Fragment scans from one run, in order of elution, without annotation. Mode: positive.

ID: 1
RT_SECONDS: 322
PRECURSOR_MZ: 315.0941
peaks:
299.062[32]
281.047[13]
265.024[11]
225.043[90]
224.063[15]
223.065[100]
209.011[16]
208.036[12]
207.034[72]
191.001[31]

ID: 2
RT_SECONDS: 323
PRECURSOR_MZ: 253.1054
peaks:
241.025[18]
224.031[17]
223.039[100]
207.038[14]
205.002[17]
151.023[18]
144.098[12]
123.049[25]
114.953[12]
75.025[13]

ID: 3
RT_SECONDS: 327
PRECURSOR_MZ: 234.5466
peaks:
233.039[9]
232.044[9]
224.035[17]
223.040[100]
214.033[17]
188.971[20]
132.964[13]
130.985[8]
114.951[10]
75.026[16]

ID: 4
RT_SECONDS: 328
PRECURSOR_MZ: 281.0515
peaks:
281.054[97]
267.000[97]
265.019[30]
248.991[100]
209.014[25]
194.999[24]
191.001[57]
163.076[24]
149.024[30]
133.015[25]

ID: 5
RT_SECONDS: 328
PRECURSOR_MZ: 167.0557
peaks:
153.070[10]
149.053[13]
148.111[12]
143.994[14]
125.986[38]
125.033[15]
123.086[27]
120.081[88]
119.956[12]
84.960[100]

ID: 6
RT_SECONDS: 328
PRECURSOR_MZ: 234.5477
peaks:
233.045[11]
232.049[31]
224.041[32]
224.019[16]
223.039[100]
216.036[16]
214.038[16]
207.035[13]
206.981[26]
75.026[14]

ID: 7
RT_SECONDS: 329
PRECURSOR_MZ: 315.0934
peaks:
300.063[10]
299.061[42]
281.054[11]
226.048[14]
225.044[100]
224.065[20]
223.064[82]
209.012[21]
207.033[73]
191.002[30]

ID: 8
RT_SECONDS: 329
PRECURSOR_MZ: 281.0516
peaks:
281.052[100]
279.170[31]
279.117[46]
265.254[34]
248.989[37]
225.044[36]
207.030[50]
185.064[28]
149.022[32]
97.063[36]

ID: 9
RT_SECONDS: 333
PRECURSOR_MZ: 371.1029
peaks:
355.074[100]
299.061[21]
285.011[69]
268.983[27]
267.000[45]
250.963[20]
181.085[14]
180.084[14]
135.078[20]
123.043[19]

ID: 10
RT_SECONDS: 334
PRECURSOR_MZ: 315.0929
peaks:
299.064[53]
281.053[29]
226.042[21]
225.044[95]
224.066[13]
223.066[100]
208.031[12]
207.032[88]
191.000[41]
164.985[12]

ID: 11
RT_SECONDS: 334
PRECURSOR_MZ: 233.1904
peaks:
233.192[100]
225.027[6]
224.035[6]
223.039[22]
217.160[34]
206.977[6]
179.109[6]
152.076[6]
151.024[6]
143.084[6]

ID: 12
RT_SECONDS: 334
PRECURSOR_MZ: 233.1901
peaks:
233.191[100]
223.976[4]
223.040[21]
218.160[4]
217.158[22]
215.038[4]
203.145[4]
200.128[5]
131.084[4]
82.071[4]

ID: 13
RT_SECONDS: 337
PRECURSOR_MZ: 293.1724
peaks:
277.212[31]
267.001[41]
237.109[55]
235.134[100]
156.095[30]
151.111[45]
136.009[35]
123.116[48]
123.031[30]
75.027[38]

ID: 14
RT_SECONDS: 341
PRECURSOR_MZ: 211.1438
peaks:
211.146[100]
185.010[5]
164.972[6]
154.073[11]
139.005[7]
137.099[6]
126.971[8]
115.081[6]
96.089[7]
86.096[21]

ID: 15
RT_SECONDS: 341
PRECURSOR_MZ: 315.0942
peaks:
299.061[27]
281.053[15]
227.018[12]
225.044[100]
224.071[13]
223.065[88]
209.036[19]
209.012[26]
207.033[62]
191.000[26]

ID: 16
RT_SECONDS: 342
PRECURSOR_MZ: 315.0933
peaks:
313.165[12]
299.062[28]
281.052[16]
226.042[11]
225.044[69]
224.062[11]
223.063[99]
209.012[29]
207.034[100]
191.002[61]

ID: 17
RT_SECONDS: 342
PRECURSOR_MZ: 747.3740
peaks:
747.371[100]
691.312[4]
518.292[5]
494.204[3]
371.172[5]
355.176[4]
211.078[8]
195.094[7]
193.066[4]
179.066[4]

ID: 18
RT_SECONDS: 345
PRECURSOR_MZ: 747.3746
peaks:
747.375[100]
745.384[6]
569.283[8]
537.310[10]
462.220[4]
461.211[6]
329.159[4]
329.072[4]
263.134[5]
195.091[6]

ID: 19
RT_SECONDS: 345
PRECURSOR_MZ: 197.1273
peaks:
197.128[100]
187.027[12]
186.029[12]
177.025[18]
173.081[15]
169.133[23]
156.966[14]
139.111[14]
98.061[13]
97.067[12]

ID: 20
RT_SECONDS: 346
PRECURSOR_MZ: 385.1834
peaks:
385.180[15]
299.060[18]
281.050[14]
225.044[95]
223.065[69]
209.012[38]
207.032[100]
191.003[67]
149.047[21]
133.016[17]

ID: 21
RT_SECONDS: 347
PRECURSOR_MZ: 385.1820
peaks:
299.065[39]
297.083[17]
281.054[30]
225.044[67]
223.064[100]
209.009[26]
207.034[82]
191.001[80]
137.059[17]
123.044[27]

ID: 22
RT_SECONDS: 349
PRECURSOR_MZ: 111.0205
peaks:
109.018[21]
106.016[20]
99.012[17]
97.027[40]
97.012[57]
96.009[17]
88.006[73]
87.004[100]
78.998[30]
77.999[19]

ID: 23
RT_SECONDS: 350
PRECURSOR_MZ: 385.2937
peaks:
385.293[100]
299.062[18]
281.051[23]
225.045[48]
223.065[41]
209.013[14]
207.034[57]
191.001[30]
149.047[17]
133.012[10]

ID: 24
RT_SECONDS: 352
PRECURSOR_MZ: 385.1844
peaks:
299.061[33]
281.050[11]
265.020[23]
248.988[15]
225.044[100]
223.066[76]
209.011[48]
207.033[48]
191.000[42]
175.978[11]

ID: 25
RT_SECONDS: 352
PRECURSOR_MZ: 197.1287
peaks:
197.128[100]
184.125[25]
178.024[13]
172.973[13]
169.125[21]
169.075[19]
168.083[17]
133.075[14]
124.111[12]
98.068[19]

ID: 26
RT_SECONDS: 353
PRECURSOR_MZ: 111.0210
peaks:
104.018[11]
100.010[12]
99.013[24]
97.009[65]
96.010[46]
89.002[24]
88.004[64]
87.004[100]
78.999[23]
77.999[40]

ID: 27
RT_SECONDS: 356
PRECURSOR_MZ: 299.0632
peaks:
299.064[57]
286.013[27]
285.011[100]
281.055[18]
269.976[25]
268.981[79]
268.000[29]
266.999[51]
250.969[67]
178.967[24]

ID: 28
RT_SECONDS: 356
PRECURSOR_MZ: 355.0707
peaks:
355.072[100]
331.303[17]
331.119[16]
304.018[22]
285.012[58]
266.997[18]
258.901[17]
197.052[17]
196.973[16]
83.086[18]

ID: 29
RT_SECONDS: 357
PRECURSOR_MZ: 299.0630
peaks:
299.062[100]
285.014[63]
281.052[37]
268.980[28]
268.000[22]
267.002[48]
250.970[63]
207.033[20]
191.003[19]
178.964[21]

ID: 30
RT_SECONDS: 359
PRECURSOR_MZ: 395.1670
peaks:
395.165[100]
393.273[12]
337.077[12]
333.198[13]
301.296[11]
227.049[19]
219.103[10]
207.108[10]
194.991[9]
175.111[9]

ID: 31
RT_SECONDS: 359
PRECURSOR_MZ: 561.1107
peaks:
561.111[100]
559.131[7]
313.159[7]
243.078[4]
239.088[4]
235.099[4]
211.093[6]
211.062[3]
207.030[5]
140.987[3]

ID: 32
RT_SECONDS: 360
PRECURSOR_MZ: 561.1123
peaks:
561.116[100]
559.271[6]
539.007[6]
301.053[4]
267.113[5]
235.138[6]
180.894[5]
139.005[5]
138.056[4]
84.056[5]

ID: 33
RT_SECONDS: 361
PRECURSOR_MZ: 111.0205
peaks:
106.016[18]
100.012[33]
99.010[20]
97.010[73]
93.999[21]
88.004[52]
87.004[88]
84.992[19]
79.997[17]
78.998[100]

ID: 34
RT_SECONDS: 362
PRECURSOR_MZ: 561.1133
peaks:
561.111[100]
255.121[14]
224.155[9]
168.997[9]
155.069[11]
140.081[13]
131.075[10]
123.079[18]
123.042[13]
81.070[11]

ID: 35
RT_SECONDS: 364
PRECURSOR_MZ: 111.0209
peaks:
99.945[23]
98.000[32]
97.009[37]
96.010[23]
88.027[32]
88.004[100]
87.006[33]
84.995[17]
83.085[17]
79.995[18]

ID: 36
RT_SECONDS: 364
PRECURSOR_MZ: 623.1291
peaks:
623.126[100]
621.302[16]
620.454[16]
619.424[15]
540.019[15]
385.950[16]
363.177[17]
267.937[15]
185.948[21]
97.063[20]

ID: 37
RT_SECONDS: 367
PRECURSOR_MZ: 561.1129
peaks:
561.112[100]
471.326[4]
404.174[4]
371.159[4]
250.141[4]
219.173[9]
209.022[4]
174.090[5]
138.063[4]
123.084[7]

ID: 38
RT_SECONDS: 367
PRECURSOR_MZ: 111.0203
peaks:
98.002[27]
97.010[44]
89.002[33]
88.004[100]
87.007[44]
82.996[19]
80.001[20]
79.023[21]
78.999[29]
77.998[23]

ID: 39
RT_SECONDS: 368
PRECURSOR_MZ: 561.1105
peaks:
561.110[100]
559.310[3]
559.137[7]
417.046[3]
265.124[3]
253.126[3]
179.106[3]
155.106[3]
123.041[5]
113.060[4]

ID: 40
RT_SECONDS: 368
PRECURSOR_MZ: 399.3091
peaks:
399.309[100]
397.256[5]
353.364[5]
211.095[9]
207.095[4]
181.094[5]
164.081[4]
125.020[4]
123.040[9]
123.010[4]

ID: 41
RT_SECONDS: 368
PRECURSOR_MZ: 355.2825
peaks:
355.282[100]
353.158[13]
313.309[7]
235.129[9]
226.115[8]
211.070[9]
121.096[9]
117.072[14]
111.118[9]
109.099[9]

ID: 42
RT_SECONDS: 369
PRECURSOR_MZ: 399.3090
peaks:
399.310[100]
397.267[7]
397.177[6]
255.127[10]
253.110[6]
223.093[6]
165.030[8]
137.057[12]
123.085[6]
110.980[6]

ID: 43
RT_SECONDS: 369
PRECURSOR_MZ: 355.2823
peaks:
355.284[100]
331.303[11]
277.141[11]
259.082[9]
185.135[7]
167.092[7]
129.091[8]
109.101[9]
95.030[8]
75.028[7]

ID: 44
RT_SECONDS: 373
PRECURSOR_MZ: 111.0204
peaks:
106.015[34]
100.013[19]
98.001[25]
97.009[100]
96.008[28]
88.004[84]
87.004[38]
84.000[21]
78.998[60]
77.998[28]

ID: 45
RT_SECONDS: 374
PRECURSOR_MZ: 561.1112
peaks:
561.112[100]
559.293[4]
417.030[3]
277.140[4]
235.139[3]
197.113[3]
181.079[3]
123.083[6]
123.040[4]
109.103[3]

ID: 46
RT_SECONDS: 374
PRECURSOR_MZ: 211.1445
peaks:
211.147[100]
193.131[10]
184.153[17]
165.093[11]
164.115[13]
155.082[16]
155.053[10]
153.132[12]
98.059[14]
95.050[10]

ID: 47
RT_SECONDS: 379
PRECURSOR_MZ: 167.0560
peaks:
167.054[13]
149.045[36]
139.127[18]
121.100[12]
120.080[100]
109.066[12]
107.047[12]
98.060[11]
84.958[31]
81.067[11]

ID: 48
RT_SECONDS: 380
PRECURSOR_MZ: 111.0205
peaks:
106.015[23]
100.015[15]
98.006[43]
97.009[100]
93.002[17]
90.000[18]
88.005[24]
87.004[63]
83.998[21]
78.999[29]

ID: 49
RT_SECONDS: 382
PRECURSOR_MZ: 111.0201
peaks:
101.009[11]
99.015[13]
98.000[16]
97.011[43]
93.002[18]
88.004[100]
87.003[50]
83.995[12]
79.999[23]
79.000[43]

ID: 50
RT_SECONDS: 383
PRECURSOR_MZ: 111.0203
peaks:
106.016[40]
97.009[48]
93.003[26]
89.000[24]
88.023[17]
88.005[100]
87.005[35]
84.994[19]
83.997[28]
78.999[22]

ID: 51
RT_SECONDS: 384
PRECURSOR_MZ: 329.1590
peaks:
329.159[100]
285.152[14]
213.990[13]
183.063[20]
182.082[15]
137.058[31]
123.042[34]
121.068[15]
91.053[23]
81.070[14]

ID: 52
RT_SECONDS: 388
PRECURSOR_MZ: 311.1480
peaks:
300.058[18]
299.061[100]
283.034[11]
281.049[29]
267.000[18]
265.022[13]
248.991[22]
225.039[17]
209.011[13]
191.004[13]

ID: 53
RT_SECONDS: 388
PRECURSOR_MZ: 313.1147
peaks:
300.062[20]
299.062[100]
283.031[18]
281.053[31]
267.001[23]
265.022[16]
248.990[19]
225.043[27]
207.033[18]
191.001[22]

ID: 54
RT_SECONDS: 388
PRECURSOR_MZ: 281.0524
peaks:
266.999[85]
265.021[100]
248.986[52]
227.025[18]
209.010[22]
205.017[22]
194.996[41]
191.002[84]
149.024[34]
97.064[23]

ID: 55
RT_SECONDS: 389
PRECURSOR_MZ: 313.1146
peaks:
301.062[12]
300.063[20]
299.063[100]
283.031[13]
281.053[37]
267.001[12]
248.989[10]
225.045[21]
207.034[10]
191.001[14]

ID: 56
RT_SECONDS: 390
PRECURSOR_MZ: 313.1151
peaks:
301.060[9]
300.062[18]
299.063[100]
283.033[11]
281.052[31]
248.991[11]
225.044[17]
223.065[9]
207.034[12]
191.002[12]

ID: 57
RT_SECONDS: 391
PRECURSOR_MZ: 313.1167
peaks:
311.144[16]
300.070[28]
299.064[100]
283.036[26]
281.054[29]
248.992[20]
225.042[53]
207.031[36]
181.084[15]
123.042[14]

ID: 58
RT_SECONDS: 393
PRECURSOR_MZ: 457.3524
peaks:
457.351[100]
455.228[12]
320.906[6]
269.147[7]
225.037[7]
197.079[14]
191.001[16]
137.059[17]
123.039[14]
79.053[6]

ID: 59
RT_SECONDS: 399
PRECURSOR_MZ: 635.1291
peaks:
635.127[100]
633.153[7]
330.165[6]
237.146[5]
223.074[6]
197.077[9]
183.062[7]
151.077[7]
135.128[6]
97.065[6]

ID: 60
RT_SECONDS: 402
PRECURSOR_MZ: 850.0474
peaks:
808.995[17]
808.000[100]
563.969[9]
403.213[9]
357.162[8]
255.118[9]
228.916[10]
181.085[8]
137.058[14]
123.043[35]

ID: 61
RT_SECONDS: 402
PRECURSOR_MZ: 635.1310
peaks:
635.130[100]
385.178[3]
327.148[3]
295.156[2]
267.125[2]
251.099[2]
239.106[3]
207.030[3]
140.068[2]
127.075[3]

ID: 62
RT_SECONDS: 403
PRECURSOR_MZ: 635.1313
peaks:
635.132[100]
633.409[3]
455.066[3]
361.128[3]
353.190[4]
197.103[3]
191.105[3]
181.083[5]
175.035[3]
123.078[3]

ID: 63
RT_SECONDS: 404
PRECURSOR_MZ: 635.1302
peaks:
635.127[100]
605.305[11]
281.107[11]
253.184[12]
237.111[11]
211.096[15]
209.078[20]
185.092[15]
139.077[12]
131.072[11]

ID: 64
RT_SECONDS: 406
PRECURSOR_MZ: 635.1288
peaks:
635.132[100]
633.339[6]
283.261[6]
268.120[5]
265.017[4]
227.084[4]
209.990[5]
197.046[5]
121.109[4]
97.065[7]

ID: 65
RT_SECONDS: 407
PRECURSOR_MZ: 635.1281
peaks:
635.124[100]
633.421[20]
505.226[11]
364.802[11]
353.091[11]
313.164[12]
273.081[13]
227.025[12]
113.056[15]
97.065[11]

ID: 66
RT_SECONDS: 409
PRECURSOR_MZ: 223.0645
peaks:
223.065[67]
210.014[8]
209.010[10]
207.035[100]
200.973[9]
191.999[9]
191.002[33]
169.035[8]
151.108[7]
119.001[7]

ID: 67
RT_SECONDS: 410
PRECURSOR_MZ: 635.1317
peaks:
635.130[100]
385.190[5]
375.082[5]
356.072[7]
335.219[5]
289.180[5]
234.123[5]
209.026[6]
123.042[7]
99.116[5]

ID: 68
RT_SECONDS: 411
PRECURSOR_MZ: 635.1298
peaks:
635.131[100]
430.082[5]
367.218[3]
329.157[7]
167.071[3]
153.048[4]
123.039[3]
116.084[3]
113.058[4]
93.068[3]

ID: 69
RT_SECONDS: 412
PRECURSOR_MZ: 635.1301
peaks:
635.133[100]
633.324[3]
345.143[3]
333.204[2]
329.161[3]
327.144[2]
269.133[3]
266.113[3]
181.084[3]
137.061[3]

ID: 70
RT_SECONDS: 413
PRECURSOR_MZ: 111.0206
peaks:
106.015[17]
100.014[16]
98.003[29]
97.010[100]
93.005[14]
88.004[81]
87.004[24]
83.997[13]
79.997[10]
78.998[22]

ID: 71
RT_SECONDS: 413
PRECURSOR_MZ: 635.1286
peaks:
635.134[100]
633.351[11]
327.175[11]
269.133[10]
208.114[8]
197.079[13]
191.037[11]
153.093[13]
123.046[10]
121.104[9]

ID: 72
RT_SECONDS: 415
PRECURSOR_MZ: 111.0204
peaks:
109.022[19]
106.017[15]
100.016[19]
98.007[21]
97.009[100]
89.002[37]
88.005[93]
87.004[23]
79.997[13]
78.999[46]

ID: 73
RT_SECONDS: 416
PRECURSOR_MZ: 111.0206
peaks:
109.018[11]
106.014[15]
101.012[8]
100.014[8]
98.006[22]
97.009[60]
93.004[11]
91.009[8]
88.004[100]
78.999[39]

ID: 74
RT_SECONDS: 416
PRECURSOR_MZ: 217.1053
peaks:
217.105[100]
199.121[12]
199.094[10]
192.977[12]
135.927[14]
134.934[10]
133.935[19]
125.083[13]
113.057[15]
90.976[10]

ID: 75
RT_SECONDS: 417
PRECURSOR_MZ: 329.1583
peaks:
329.161[100]
256.180[20]
255.126[19]
253.115[21]
197.081[51]
162.093[20]
137.056[24]
123.042[43]
111.116[22]
85.066[28]

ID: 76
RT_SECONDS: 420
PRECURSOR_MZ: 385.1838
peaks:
385.183[77]
255.124[28]
225.043[82]
223.064[71]
211.094[25]
207.032[100]
191.003[51]
137.054[33]
123.041[49]
95.088[36]

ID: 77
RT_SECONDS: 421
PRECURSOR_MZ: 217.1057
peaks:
217.104[100]
201.040[18]
155.109[20]
151.114[14]
147.085[13]
144.023[17]
131.095[27]
118.966[11]
100.957[14]
76.928[15]

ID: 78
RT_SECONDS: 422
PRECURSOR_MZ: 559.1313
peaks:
559.130[100]
373.098[4]
357.064[4]
356.063[3]
268.999[3]
227.049[2]
225.046[2]
223.063[3]
209.025[2]
207.036[3]

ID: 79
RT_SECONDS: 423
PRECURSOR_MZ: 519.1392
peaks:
415.035[27]
344.976[19]
326.965[21]
300.064[24]
299.062[100]
281.052[47]
207.033[15]
167.057[20]
149.045[51]
147.066[35]

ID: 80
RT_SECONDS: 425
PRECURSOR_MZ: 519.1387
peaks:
416.040[28]
415.039[44]
359.030[29]
300.061[33]
299.062[100]
283.035[29]
281.053[69]
167.058[26]
149.045[85]
147.066[66]

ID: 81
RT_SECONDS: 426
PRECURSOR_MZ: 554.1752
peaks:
372.103[23]
371.102[97]
356.068[17]
355.071[100]
299.065[24]
297.083[21]
281.051[19]
225.046[24]
223.064[75]
207.034[28]

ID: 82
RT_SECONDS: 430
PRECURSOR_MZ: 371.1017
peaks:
369.186[38]
357.077[35]
356.069[32]
355.070[100]
286.008[24]
285.013[76]
268.982[43]
267.001[31]
183.062[28]
123.041[60]

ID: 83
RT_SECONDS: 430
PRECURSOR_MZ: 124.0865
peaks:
124.089[100]
116.972[27]
115.964[30]
98.961[6]
83.061[23]

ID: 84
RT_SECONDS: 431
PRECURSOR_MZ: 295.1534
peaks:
295.153[100]
293.174[39]
281.052[40]
266.999[38]
265.018[53]
209.080[32]
195.102[48]
137.096[27]
123.036[23]
95.084[22]

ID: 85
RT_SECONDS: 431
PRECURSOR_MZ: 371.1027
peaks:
369.181[32]
356.074[25]
355.069[100]
285.012[46]
281.052[12]
267.003[11]
248.991[13]
181.084[10]
113.065[10]
91.058[10]

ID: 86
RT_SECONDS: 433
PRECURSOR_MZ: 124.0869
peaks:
124.086[100]
122.086[8]
115.962[15]
105.035[6]
99.955[6]
86.877[10]
83.937[4]

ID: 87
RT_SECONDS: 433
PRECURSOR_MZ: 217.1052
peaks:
217.103[100]
215.134[14]
194.940[10]
189.077[14]
169.951[11]
153.943[10]
137.096[9]
133.930[16]
131.002[10]
97.066[11]

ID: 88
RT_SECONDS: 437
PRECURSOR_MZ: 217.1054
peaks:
217.105[100]
189.039[15]
176.951[17]
163.152[12]
160.891[12]
158.160[16]
151.940[11]
133.934[10]
124.074[9]
99.043[16]

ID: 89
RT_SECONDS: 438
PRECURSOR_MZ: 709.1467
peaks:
709.151[100]
707.350[13]
705.389[14]
293.152[10]
280.125[14]
235.115[18]
223.099[9]
193.081[13]
181.080[15]
97.064[15]

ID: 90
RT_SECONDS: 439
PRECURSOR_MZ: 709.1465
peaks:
709.150[100]
707.382[19]
369.157[17]
325.164[17]
209.084[16]
197.077[30]
181.086[18]
153.087[25]
123.044[30]
111.089[16]

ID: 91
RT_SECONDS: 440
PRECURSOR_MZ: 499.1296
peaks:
499.130[100]
431.083[2]
323.138[2]
309.170[3]
225.057[2]
207.036[3]
195.103[4]
137.061[2]
123.042[2]
85.101[2]

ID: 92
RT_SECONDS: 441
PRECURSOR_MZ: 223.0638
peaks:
223.066[61]
208.034[20]
207.036[100]
192.002[32]
191.000[76]
179.105[11]
168.952[10]
156.986[13]
141.943[10]
104.980[10]

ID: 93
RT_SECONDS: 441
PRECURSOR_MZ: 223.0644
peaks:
223.065[68]
209.011[49]
208.030[17]
207.031[100]
191.002[59]
189.028[11]
183.962[14]
169.963[13]
153.960[12]
149.020[10]

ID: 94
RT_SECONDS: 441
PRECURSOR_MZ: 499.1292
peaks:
499.129[100]
496.350[7]
496.264[6]
341.164[6]
303.115[6]
277.143[7]
225.079[6]
167.077[6]
138.062[6]
123.043[9]

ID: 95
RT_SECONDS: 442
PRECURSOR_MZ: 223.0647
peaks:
223.063[100]
209.012[31]
208.033[26]
207.034[98]
200.979[44]
191.000[99]
182.965[25]
169.958[25]
119.048[23]
90.976[21]

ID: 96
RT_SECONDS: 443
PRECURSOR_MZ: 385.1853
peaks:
385.186[70]
299.064[74]
255.119[44]
223.068[38]
209.012[46]
207.032[100]
191.004[79]
177.093[28]
149.045[57]
123.041[36]

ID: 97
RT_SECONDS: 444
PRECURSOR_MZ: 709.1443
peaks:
709.151[100]
707.416[8]
440.933[12]
369.182[8]
341.155[10]
255.126[8]
139.114[7]
139.078[7]
137.059[10]
123.042[13]

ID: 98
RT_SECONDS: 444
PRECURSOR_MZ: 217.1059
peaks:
217.106[100]
201.152[7]
200.938[17]
161.017[24]
133.929[8]
124.084[8]
122.083[19]

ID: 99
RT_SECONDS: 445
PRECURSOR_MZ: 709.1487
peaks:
709.147[100]
443.237[10]
355.074[8]
351.177[13]
235.130[11]
215.138[7]
163.076[7]
151.076[7]
123.044[10]
75.968[7]

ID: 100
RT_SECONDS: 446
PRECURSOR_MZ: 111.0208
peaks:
109.019[14]
106.015[16]
100.015[7]
98.002[19]
97.010[67]
89.001[11]
88.004[100]
87.004[13]
83.995[16]
78.999[62]

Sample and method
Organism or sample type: Eggerthella lenta
MS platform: maXis
Preparation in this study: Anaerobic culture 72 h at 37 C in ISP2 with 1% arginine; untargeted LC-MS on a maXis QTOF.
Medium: ISP2 with 1% arginine
Method: maXis
Setting: anaerobic, 37 C
Time: 72 h
Strain: DSM11863
Project: UCSF E lenta cultures of 30 isolates
Tags: culture
Repository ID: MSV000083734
